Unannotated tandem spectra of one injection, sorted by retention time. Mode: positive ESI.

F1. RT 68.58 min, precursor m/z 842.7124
m/z;int
184.0645;999
445.4854;188
586.5829;159
589.7773;163
601.6874;339
618.9344;151
688.8059;133
721.7905;248
772.1066;202
824.8353;446

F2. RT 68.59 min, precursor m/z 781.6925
m/z;int
451.5026;948
453.4905;480
497.6079;594
525.5833;463
543.3697;718
581.7804;999
601.6699;564
637.5786;557
723.5724;740
733.8135;434

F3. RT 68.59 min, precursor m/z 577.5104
m/z;int
93.0688;153
95.0844;999
97.1001;396
109.0999;635
111.1155;155
121.0997;356
123.1153;261
135.1151;317
149.1305;156
577.5107;191

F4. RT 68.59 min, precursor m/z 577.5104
m/z;int
123.1321;63
135.0574;113
237.2453;57
239.2024;411
247.2110;216
265.2000;999
266.2807;125
313.2562;242
321.3232;171
503.5464;115

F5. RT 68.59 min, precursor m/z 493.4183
m/z;int
95.0844;613
97.1000;185
109.0998;292
121.0996;222
123.1152;112
135.1150;211
137.1306;159
155.1409;345
265.2489;152
493.4183;999

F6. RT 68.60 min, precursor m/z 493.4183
m/z;int
109.0339;99
135.1061;152
137.1312;90
155.0572;370
183.1490;181
237.1546;256
247.1558;270
265.1899;999
321.3413;176
419.4122;121

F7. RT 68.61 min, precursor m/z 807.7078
m/z;int
184.0705;999
185.0738;316
186.0757;196
201.0775;63
242.8268;58
253.7246;57
292.9578;59
294.9558;63
545.7420;68
624.8217;58

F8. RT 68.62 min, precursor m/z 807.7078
m/z;int
464.0248;187
492.4776;594
549.7125;177
551.5913;999
624.6537;242
627.7733;738
733.9012;636
748.7645;988
749.5836;397
789.5951;476

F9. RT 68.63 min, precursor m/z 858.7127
m/z;int
184.0041;999
184.9806;248
185.9785;107
593.5990;27
717.7352;252

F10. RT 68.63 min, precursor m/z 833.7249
m/z;int
184.0706;999
185.0741;365
186.0748;316
187.0784;73

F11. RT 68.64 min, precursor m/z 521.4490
m/z;int
93.0687;151
95.0844;999
97.1000;360
107.0842;150
109.0998;621
111.1154;120
121.0995;397
123.1152;240
135.1149;347
149.1303;129

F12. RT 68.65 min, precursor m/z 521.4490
m/z;int
135.0207;245
149.1210;208
183.1211;311
211.1289;441
219.1635;283
237.1566;999
247.2551;259
265.2093;879
285.2832;524
321.2547;219

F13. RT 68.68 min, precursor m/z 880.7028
m/z;int
184.0136;830
535.6973;23
592.6058;39
697.6693;28
819.3774;34
820.7120;358
821.6664;999
822.4996;46
837.7947;103
862.8918;60

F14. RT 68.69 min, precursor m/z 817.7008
m/z;int
183.9500;999
287.2224;215
495.4567;654
496.4837;993
550.4357;165
628.6594;432
676.6702;206
693.7607;451
799.8690;188
800.7777;930

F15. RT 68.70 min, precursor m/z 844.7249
m/z;int
184.0378;439
502.4680;215
521.1807;301
578.7811;231
588.7703;188
589.4913;186
603.5815;160
631.1349;171
720.7625;494
826.8572;999

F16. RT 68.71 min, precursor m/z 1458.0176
m/z;int
605.6528;676
852.6460;701
853.5953;643
862.4550;699
879.6625;741
880.6075;811
988.8213;652
1252.9069;577
1439.1239;626
1440.6045;999

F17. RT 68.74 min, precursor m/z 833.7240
m/z;int
124.9980;29
184.0705;999
185.0741;297
186.0748;190

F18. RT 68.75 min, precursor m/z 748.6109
m/z;int
184.0771;999
461.4776;71
462.4605;106
492.4735;58
566.8052;57
589.4940;49
603.7155;112
631.9200;48
638.9601;59
719.5062;55

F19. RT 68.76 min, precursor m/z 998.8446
m/z;int
95.0843;175
97.0991;87
109.0996;171
121.0992;132
124.9986;87
184.0704;999
240.2661;86
313.2689;640
390.0292;102
746.5068;107

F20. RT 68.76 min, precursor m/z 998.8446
m/z;int
313.2336;259
427.3384;253
537.6159;999
555.5743;590
563.5680;188
581.6042;94
739.7510;88
938.9865;79
964.0480;114
980.9961;94

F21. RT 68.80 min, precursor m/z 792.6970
m/z;int
465.3814;132
493.4081;999
495.4165;339
519.5390;242
521.4709;437
547.4923;267
549.5039;164
575.5228;441
603.5795;386
775.6868;340

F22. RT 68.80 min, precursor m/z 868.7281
m/z;int
184.1342;533
491.3524;237
505.6511;161
537.7982;162
723.7471;231
745.6206;207
809.7069;999
812.8912;250
849.9924;400
851.1490;753

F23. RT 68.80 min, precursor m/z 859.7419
m/z;int
124.9981;34
184.0706;999
185.0742;306
186.0749;250
187.0784;52

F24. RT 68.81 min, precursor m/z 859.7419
m/z;int
184.0638;500
185.0272;151
186.0526;126
575.6443;90
587.5873;91
675.6917;137
718.8069;111
719.7261;999
842.7412;138
843.7253;291

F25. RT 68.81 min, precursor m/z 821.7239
m/z;int
95.0844;294
184.0707;999
521.4421;379
522.4491;527
523.4553;320
524.4583;228
548.4671;231
549.4716;325
550.4768;319
576.4947;241

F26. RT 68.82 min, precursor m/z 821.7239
m/z;int
521.4470;350
522.4763;501
523.4695;293
524.5721;259
549.4825;380
550.4913;424
576.5829;306
603.5907;243
604.6333;272
804.7261;999

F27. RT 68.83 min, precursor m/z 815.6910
m/z;int
184.0322;372
484.4569;178
495.6940;276
503.5115;449
533.5285;251
575.7222;253
650.6324;239
797.8866;440
799.1388;386
799.8208;999

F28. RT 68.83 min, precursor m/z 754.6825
m/z;int
95.0844;394
97.1000;158
109.0998;348
123.1152;205
467.4026;230
481.4184;862
495.4336;682
509.4491;999
523.4645;393
537.4796;408

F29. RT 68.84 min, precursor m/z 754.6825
m/z;int
249.1785;205
316.1913;172
509.5274;252
571.5856;189
695.5117;868
696.6143;277
710.6924;196
735.8175;999
736.7633;453
752.6273;172

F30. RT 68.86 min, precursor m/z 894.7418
m/z;int
575.4791;86
612.4738;102
638.7094;54
639.8638;47
711.7268;133
771.5430;55
835.7502;999
876.2542;117
876.9948;90
877.7629;49

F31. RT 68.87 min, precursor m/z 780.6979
m/z;int
95.0843;689
109.0997;472
146.9796;438
184.0704;849
481.4182;999
509.4488;761
521.4489;624
535.4645;795
549.4789;413
563.4928;483

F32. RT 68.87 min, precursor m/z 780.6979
m/z;int
481.4159;999
493.5560;398
507.5551;296
509.5649;849
521.5447;506
535.5481;264
549.5493;519
563.5021;390
721.5796;293
763.5875;536

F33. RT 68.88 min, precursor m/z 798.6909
m/z;int
124.9983;28
184.0706;999
185.0743;111
266.9862;28
311.0547;36
523.4525;20
594.5909;22
740.5486;29

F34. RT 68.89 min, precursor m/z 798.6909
m/z;int
184.1008;463
516.4727;551
517.5575;363
543.4701;397
545.4855;437
547.4977;500
571.5825;383
740.6466;999
781.7732;346
782.8016;437

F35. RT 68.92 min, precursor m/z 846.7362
m/z;int
95.0843;63
109.0998;51
121.0996;40
135.1151;41
184.0706;999
547.4616;89
548.4676;92
549.4720;117
574.4828;78
575.4886;125

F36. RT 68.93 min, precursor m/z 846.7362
m/z;int
546.5690;110
547.5464;207
548.5171;156
549.6613;253
573.6046;177
574.6006;251
575.6273;415
601.6960;149
603.5989;148
829.7625;999

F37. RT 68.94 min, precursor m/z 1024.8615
m/z;int
313.3661;131
387.9856;176
427.3957;149
563.6053;999
577.6133;123
581.5406;510
964.6584;279
965.9291;119
989.8975;189
1006.9893;236

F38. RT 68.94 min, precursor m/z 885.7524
m/z;int
124.9978;21
184.0705;999
185.0741;185
186.0748;69

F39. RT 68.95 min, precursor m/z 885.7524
m/z;int
555.6970;354
566.5868;999
603.2073;673
628.6133;331
629.6090;731
699.9082;362
726.7334;489
744.7350;409
826.8015;355
867.8474;874

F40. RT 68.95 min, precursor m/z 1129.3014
m/z;int
340.9525;654
355.0251;626
429.0952;969
587.5875;990
891.6793;429
1069.6630;909
1070.9957;433
1112.0853;999
1113.9678;749
1121.9033;985

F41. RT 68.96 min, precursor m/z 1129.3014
m/z;int
341.0510;334
355.0671;291
356.1969;207
429.1452;880
430.2242;560
503.0689;156
504.1250;169
1069.6761;999
1110.9829;282
1112.3606;191

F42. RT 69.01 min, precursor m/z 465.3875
m/z;int
95.0844;539
97.1000;309
109.0998;772
111.1154;184
121.0996;436
127.1101;798
135.1150;375
149.1303;171
265.2491;237
465.3873;999

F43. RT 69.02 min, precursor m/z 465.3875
m/z;int
109.1364;128
121.0907;119
127.1416;105
134.9668;181
163.0983;87
211.0174;115
247.2196;158
265.2639;999
321.3065;185
447.4482;180

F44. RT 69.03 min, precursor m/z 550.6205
m/z;int
137.1189;72
211.2422;45
221.2297;52
237.2873;87
238.2565;79
239.1819;230
265.2537;149
266.3025;117
439.3000;174
495.3267;999

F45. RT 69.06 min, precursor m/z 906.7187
m/z;int
184.1158;292
283.2878;781
311.3041;346
612.0411;158
623.5739;234
626.0012;141
846.7314;189
847.6929;999
869.0588;153
889.3309;226

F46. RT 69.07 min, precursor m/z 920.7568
m/z;int
573.5753;61
599.5520;165
601.6006;97
623.5065;88
649.5917;51
737.7281;214
861.6702;999
862.6188;60
903.2628;75
903.9218;236

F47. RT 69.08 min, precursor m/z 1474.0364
m/z;int
601.4418;265
849.9174;307
871.8131;361
873.6626;426
874.6316;379
875.5975;999
876.5867;719
900.5453;609
1456.9940;683
1457.8965;305

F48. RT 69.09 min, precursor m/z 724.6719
m/z;int
91.0531;191
95.0843;352
119.0841;338
129.0525;211
135.1149;191
203.1760;270
266.2797;303
361.2686;999
364.2562;520
706.7264;305

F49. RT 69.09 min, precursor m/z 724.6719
m/z;int
361.2689;354
364.2714;999
386.2752;80
425.3840;174
600.7228;70
601.6565;53
681.6388;626
705.8685;421
706.8112;921
707.6644;213

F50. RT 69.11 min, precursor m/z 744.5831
m/z;int
183.9617;999
377.3467;124
405.3689;143
433.4023;67
461.4286;95
504.4329;72
603.5277;411
669.6595;63
725.8597;87
726.8190;79

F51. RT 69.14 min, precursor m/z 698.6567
m/z;int
311.3379;249
407.3543;98
425.4601;848
443.4165;94
481.4574;98
537.6956;269
551.6597;107
656.4791;159
680.6900;999
681.6666;860

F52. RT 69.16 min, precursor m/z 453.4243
m/z;int
95.0844;999
97.1000;467
109.0997;489
111.1155;194
123.1152;200
137.1302;142
155.1408;336
197.0781;189
327.0724;186
453.4261;619

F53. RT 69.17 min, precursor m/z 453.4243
m/z;int
95.0359;229
127.1549;203
151.1914;129
155.1856;322
165.1791;133
213.2074;167
309.3691;183
361.4235;280
397.3675;999
444.4097;89

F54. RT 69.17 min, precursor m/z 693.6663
m/z;int
95.0843;385
97.0999;484
109.0998;318
111.1153;284
123.1152;177
184.0705;999
185.0741;154
239.2334;210
313.2692;377
693.6583;308

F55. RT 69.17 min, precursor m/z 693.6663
m/z;int
184.0661;49
239.2535;36
257.2877;25
313.2688;394
341.3800;32
395.4132;24
423.5081;45
675.7281;999
676.4211;71

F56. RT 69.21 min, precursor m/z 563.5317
m/z;int
95.0843;350
97.0999;999
109.0998;248
111.1153;488
121.0994;118
123.1154;114
125.1304;87
135.1149;86
137.1303;69
197.0777;95

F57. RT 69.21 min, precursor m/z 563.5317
m/z;int
123.1597;164
163.0727;208
193.0923;141
233.2035;189
237.1323;316
239.2737;238
251.2286;431
265.1755;343
289.3624;557
307.2802;999

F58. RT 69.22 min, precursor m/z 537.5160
m/z;int
95.0843;999
97.1000;406
109.0997;536
123.1154;392
149.0426;220
197.0776;334
239.2333;169
282.2743;943
300.0574;227
537.5200;315

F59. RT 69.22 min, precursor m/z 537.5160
m/z;int
123.0872;472
137.1507;408
191.2086;346
207.2456;333
211.2523;393
239.3010;999
252.2478;384
281.3093;651
495.5344;497
519.5459;506

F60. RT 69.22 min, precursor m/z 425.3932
m/z;int
95.0842;89
97.0999;75
99.1155;58
109.0997;230
113.1308;49
123.1152;41
127.1101;530
145.1203;128
185.1512;130
425.3943;999

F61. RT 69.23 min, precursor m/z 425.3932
m/z;int
99.0826;563
111.1384;185
127.0962;300
141.0612;445
155.1353;473
169.2019;212
183.0833;88
225.1400;435
263.3087;277
281.2917;999

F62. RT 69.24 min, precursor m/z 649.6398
m/z;int
95.0842;481
97.0999;320
99.1157;227
109.0997;333
111.1154;187
113.1310;183
123.1153;256
239.2333;456
297.2751;322
649.6381;999

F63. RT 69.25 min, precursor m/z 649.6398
m/z;int
169.1637;354
183.1729;324
211.2260;395
239.1891;573
253.2777;316
267.2582;356
297.3068;475
337.3005;651
375.4529;999
393.4454;861

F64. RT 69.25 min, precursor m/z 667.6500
m/z;int
95.0844;239
109.0999;560
119.0841;359
123.1155;405
149.1304;392
203.1752;240
208.1750;261
311.2888;749
312.2933;999
503.2205;233

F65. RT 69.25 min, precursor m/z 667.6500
m/z;int
283.3262;321
311.2996;433
312.3108;447
313.3175;341
407.4164;369
449.3499;318
543.5044;368
571.5770;339
585.6604;340
649.7007;999

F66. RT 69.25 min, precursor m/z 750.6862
m/z;int
95.0844;22
124.9987;30
184.0704;999
185.0740;254
186.0746;122
203.1781;24
292.2950;25
361.2657;36
364.2578;24
387.2842;114

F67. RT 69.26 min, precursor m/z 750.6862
m/z;int
184.0194;367
364.3319;531
390.2509;492
451.4438;999
465.4360;200
479.5459;280
589.7004;393
707.4805;191
732.6926;229
733.6801;873

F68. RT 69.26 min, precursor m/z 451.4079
m/z;int
95.0844;157
97.1000;999
109.0998;163
111.1154;476
121.0994;48
123.1151;76
125.1307;88
127.1100;148
185.1508;52
451.4080;354

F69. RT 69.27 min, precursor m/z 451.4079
m/z;int
95.0528;124
111.1086;149
121.1518;141
123.1400;154
135.1198;246
149.1198;142
163.1053;168
191.1731;127
289.3570;545
307.3578;999

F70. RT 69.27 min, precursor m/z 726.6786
m/z;int
197.1557;433
364.2366;655
365.3335;296
565.6175;195
585.6451;289
666.6522;197
667.4863;732
691.7462;493
708.6293;999
709.5480;646

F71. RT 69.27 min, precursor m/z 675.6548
m/z;int
95.0843;341
97.0999;999
109.0997;247
111.1153;550
121.0995;90
123.1152;132
125.1306;134
135.1149;78
265.2479;75
675.6497;156

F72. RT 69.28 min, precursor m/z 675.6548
m/z;int
197.0999;50
225.1710;51
265.1954;61
289.2590;55
323.2785;48
391.4294;73
393.3894;85
401.4025;591
419.4117;999
657.5784;111

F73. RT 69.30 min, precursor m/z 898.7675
m/z;int
184.0176;50
551.4512;64
598.4918;77
599.5300;152
600.5098;165
601.5461;191
602.5613;67
603.5830;64
863.7537;67
881.7860;999

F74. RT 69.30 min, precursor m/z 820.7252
m/z;int
95.0843;362
97.0999;161
109.0997;224
184.0705;999
521.4484;855
523.4634;176
547.4635;481
549.4796;802
575.4939;609
603.5243;191

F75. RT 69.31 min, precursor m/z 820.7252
m/z;int
521.5182;892
523.5984;247
547.5654;373
549.4915;999
550.5652;183
551.6263;283
575.6115;602
577.5983;185
603.5859;159
803.7382;637

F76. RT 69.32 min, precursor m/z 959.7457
m/z;int
309.2048;426
548.5308;353
574.5831;999
575.5399;869
673.7191;528
674.7971;592
677.5648;404
875.0171;373
941.1411;449
941.9447;786

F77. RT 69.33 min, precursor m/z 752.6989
m/z;int
361.3000;299
364.2357;352
389.4189;190
390.2668;77
392.2788;999
479.4926;66
693.5221;51
709.6958;158
734.5664;468
735.6135;293

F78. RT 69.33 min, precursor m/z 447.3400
m/z;int
139.9427;23
149.0211;999
164.0791;25
165.9534;23
171.0655;26
207.0253;23
213.0934;24
224.9716;30

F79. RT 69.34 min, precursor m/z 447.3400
m/z;int
140.0344;999
235.2531;346
287.1168;720
346.3169;612
357.6507;307
417.4456;666
429.4793;965
432.0298;753
433.2198;313
436.1437;573

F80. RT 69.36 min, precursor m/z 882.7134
m/z;int
184.0128;917
549.4740;215
561.5126;166
563.5819;303
583.5348;148
609.6138;214
623.6345;129
637.6553;138
847.7687;760
865.7839;999

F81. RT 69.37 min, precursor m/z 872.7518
m/z;int
184.0144;999
462.1960;909
463.1961;503
574.5133;330
577.6475;297
599.8339;603
601.6247;326
813.7292;285
837.7632;546
855.8348;463

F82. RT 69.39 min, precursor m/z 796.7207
m/z;int
495.4094;314
496.4385;679
497.4333;670
522.4926;386
523.4836;480
550.5079;772
551.4930;999
579.5463;403
737.5747;648
779.7096;414

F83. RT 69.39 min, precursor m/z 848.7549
m/z;int
95.0844;190
109.0997;116
121.0995;93
184.0706;999
185.0741;142
265.2491;116
549.4790;593
575.4944;305
577.5091;339
603.5246;150

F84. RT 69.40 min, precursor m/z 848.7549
m/z;int
509.5002;591
510.4944;999
535.5452;369
536.4901;675
537.5451;461
538.5487;796
549.5874;58
563.5717;309
564.6383;598
848.7554;210

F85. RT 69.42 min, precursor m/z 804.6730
m/z;int
184.0134;999
521.4011;131
522.5940;245
548.6488;250
550.5744;327
575.6044;212
576.5231;321
578.4375;104
604.6045;335
786.7352;236

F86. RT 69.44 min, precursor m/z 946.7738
m/z;int
311.1906;33
339.3166;30
599.5247;46
601.5360;999
603.6110;25
625.5450;63
647.5270;141
649.6057;96
911.8817;31
929.7367;364

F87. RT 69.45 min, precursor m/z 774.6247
m/z;int
184.0172;999
495.5309;63
517.4769;402
518.4724;672
524.5999;146
545.4878;365
546.5050;887
552.5143;70
573.5304;200
574.5518;375

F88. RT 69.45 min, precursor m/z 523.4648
m/z;int
95.0844;513
97.1000;160
109.0998;378
111.1154;110
123.1152;235
137.1306;126
151.1460;39
211.2025;196
239.2335;136
523.4641;999

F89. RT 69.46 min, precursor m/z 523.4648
m/z;int
109.1298;127
123.0534;182
125.0744;58
137.0470;204
151.0633;64
193.1611;83
211.1588;998
221.2623;109
239.1864;999
267.2605;44

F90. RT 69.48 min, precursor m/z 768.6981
m/z;int
184.0332;31
495.5102;928
496.1408;29
523.5368;999
551.6347;431
579.5491;26
709.4816;120

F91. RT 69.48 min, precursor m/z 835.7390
m/z;int
544.4930;796
552.6224;528
555.5256;728
573.6289;473
581.5188;942
583.5024;999
595.6907;967
597.5220;945
777.9387;770
778.8300;820

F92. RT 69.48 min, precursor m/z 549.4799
m/z;int
95.0844;807
97.1000;358
109.0998;528
111.1154;196
121.0995;322
123.1152;308
135.1150;316
137.1306;168
265.2491;152
549.4800;999

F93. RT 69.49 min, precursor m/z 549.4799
m/z;int
211.1436;483
219.2156;161
237.1902;503
239.2099;288
247.1764;213
265.2285;999
285.2180;206
313.3570;163
321.2822;257
475.4335;170

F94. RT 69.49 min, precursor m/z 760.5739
m/z;int
184.1048;999
448.4729;250
476.3970;131
504.5337;275
523.7599;83
532.7253;81
561.7688;112
587.6140;71
588.8154;92
742.5793;248

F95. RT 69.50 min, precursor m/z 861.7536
m/z;int
323.2774;269
476.2388;283
550.3666;433
571.8833;274
581.5145;868
583.5386;330
633.5333;275
634.6450;999
804.3553;319
858.5417;270

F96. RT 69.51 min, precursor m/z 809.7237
m/z;int
261.2572;264
444.5070;269
489.3872;692
565.1486;220
627.6707;215
629.4333;267
630.7222;638
638.1510;234
751.6938;999
792.7748;647

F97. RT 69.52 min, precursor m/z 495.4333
m/z;int
95.0844;536
97.1000;125
109.0998;442
111.1154;79
123.1152;198
137.1306;80
183.1716;160
211.2024;131
239.2333;84
495.4335;999

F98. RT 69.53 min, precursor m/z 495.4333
m/z;int
109.0320;65
123.1489;46
137.0379;39
151.1251;18
165.1834;20
183.1339;154
211.1239;210
239.1829;185
439.2113;39
495.4373;999

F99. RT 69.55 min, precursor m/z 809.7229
m/z;int
261.2713;524
397.3464;757
443.3200;608
451.6834;670
481.5677;593
497.5288;999
515.5632;620
534.4779;594
553.7298;843
791.6857;604

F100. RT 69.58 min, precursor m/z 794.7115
m/z;int
467.4893;72
493.5002;66
495.4685;968
521.5125;807
523.5018;681
549.5349;999
551.6133;55
577.5759;601
605.6899;88
777.7037;250

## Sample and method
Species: Homo sapiens
MS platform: LTQ Orbitrap Velos
Time: 24 h
Material: cultured lung cells, lipid extract
Method: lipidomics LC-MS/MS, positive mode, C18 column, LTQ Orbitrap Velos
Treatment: mock infection
Strain: Calu-3
Extract: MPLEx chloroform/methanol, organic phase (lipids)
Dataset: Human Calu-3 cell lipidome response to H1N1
